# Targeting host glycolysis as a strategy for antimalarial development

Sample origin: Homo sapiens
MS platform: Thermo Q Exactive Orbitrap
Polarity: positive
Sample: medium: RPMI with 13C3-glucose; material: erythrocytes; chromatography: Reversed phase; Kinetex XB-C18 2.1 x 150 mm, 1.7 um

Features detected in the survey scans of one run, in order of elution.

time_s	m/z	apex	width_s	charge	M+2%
4	133.086	4.9e4	5	-	-
4	218.162	4.5e4	4	-	-
5	152.074	4.9e4	12	-	-
5	172.133	4.6e4	5	-	-
6	158.118	5.4e4	9	-	-
6	195.994	4.5e4	6	-	-
8	223.944	4.7e4	4	-	-
9	79.030	1.0e5	5	-	-
9	307.083	5.2e4	6	-	-
9	126.092	5.0e4	7	-	-
9	246.910	4.8e4	5	-	-
11	126.066	5.4e4	10	-	-
11	86.033	5.1e4	9	-	-
11	169.089	4.9e4	12	-	-
11	201.123	4.7e4	4	-	-
12	122.097	4.7e4	4	-	-
12	184.961	4.6e4	5	-	-
15	181.951	5.7e4	8	-	-
15	175.108	4.8e4	5	-	-
16	223.989	5.9e4	3	-	-
16	104.043	5.2e4	5	-	-
16	158.118	4.9e4	3	-	-
17	220.118	2.8e5	7	-	-
17	159.965	6.9e4	10	-	-
17	247.191	5.6e4	12	-	-
20	211.206	3.1e5	9	-	-
20	161.060	2.5e5	11	-	-
20	463.131	1.4e5	8	-	-
20	145.101	1.1e5	11	-	-
20	122.105	9.5e4	15	-	-
20	273.185	9.5e4	7	-	-
20	221.190	8.8e4	13	-	-
20	170.126	8.8e4	34	-	-
20	253.216	8.7e4	9	-	-
20	228.233	7.7e4	7	-	-
20	299.295	7.1e4	11	-	-
20	225.043	6.2e4	9	-	-
20	156.110	5.9e4	5	-	-
21	297.083	3.6e5	15	-	-
21	249.221	3.3e5	10	-	-
21	152.128	3.1e5	11	-	-
21	118.123	3.1e5	11	-	-
21	203.143	3.0e5	9	-	-
21	205.159	2.6e5	11	-	-
21	104.108	2.3e5	5	-	-
21	161.133	2.3e5	11	-	-
21	147.117	2.0e5	10	-	-
21	191.143	1.9e5	12	-	-
21	205.195	1.8e5	9	-	-
21	237.221	1.7e5	10	-	-
21	192.138	1.7e5	9	-	-
21	151.148	1.7e5	11	-	-
21	71.087	1.6e5	11	-	-
21	285.279	1.4e5	8	-	-
21	179.070	1.4e5	8	-	-
21	201.185	1.3e5	9	-	-
21	184.170	1.2e5	4	-	-
21	533.191	1.1e5	15	-	-
21	173.133	1.1e5	11	-	-
21	128.062	1.1e5	11	-	-
21	158.087	9.4e4	13	-	-
21	263.164	9.4e4	8	-	-
21	203.180	9.4e4	9	-	-
21	85.102	9.1e4	38	-	-
21	138.136	8.9e4	13	-	-
21	218.199	8.8e4	8	-	-
21	126.100	8.1e4	13	-	-
21	159.138	8.0e4	8	-	-
21	209.118	6.5e4	5	-	-
22	624.237	7.7e4	4	-	-
23	239.237	2.4e5	17	-	-
23	550.218	8.9e4	15	-	-
23	191.104	7.9e4	9	-	-
23	233.190	7.1e4	11	-	-
23	224.063	7.0e4	15	-	-
23	124.048	6.0e4	7	-	-
23	129.055	9.2e4	24	-	-
23	103.095	6.1e4	3	-	-
25	177.128	3.3e5	10	-	-
25	147.044	3.3e5	11	-	-
25	191.180	3.0e5	11	-	-
25	208.178	2.8e5	10	-	-
25	151.039	2.6e5	8	-	-
25	193.195	2.2e5	9	-	-
25	169.050	1.8e5	9	-	-
25	271.263	1.5e5	11	-	-
25	329.005	1.3e5	7	-	-
25	120.045	1.0e5	18	-	-
25	223.206	9.1e4	9	-	-
25	159.117	8.2e4	13	-	-
25	124.121	7.5e4	7	-	-
25	115.055	7.1e4	10	-	-
25	96.090	7.0e4	11	-	-
25	140.115	6.9e4	9	-	-
25	239.201	6.7e4	7	-	-
25	157.159	6.6e4	5	-	-
25	95.061	6.3e4	20	-	-
25	179.143	6.1e4	10	-	-
25	139.087	5.9e4	21	-	-
25	447.117	5.8e4	9	-	-
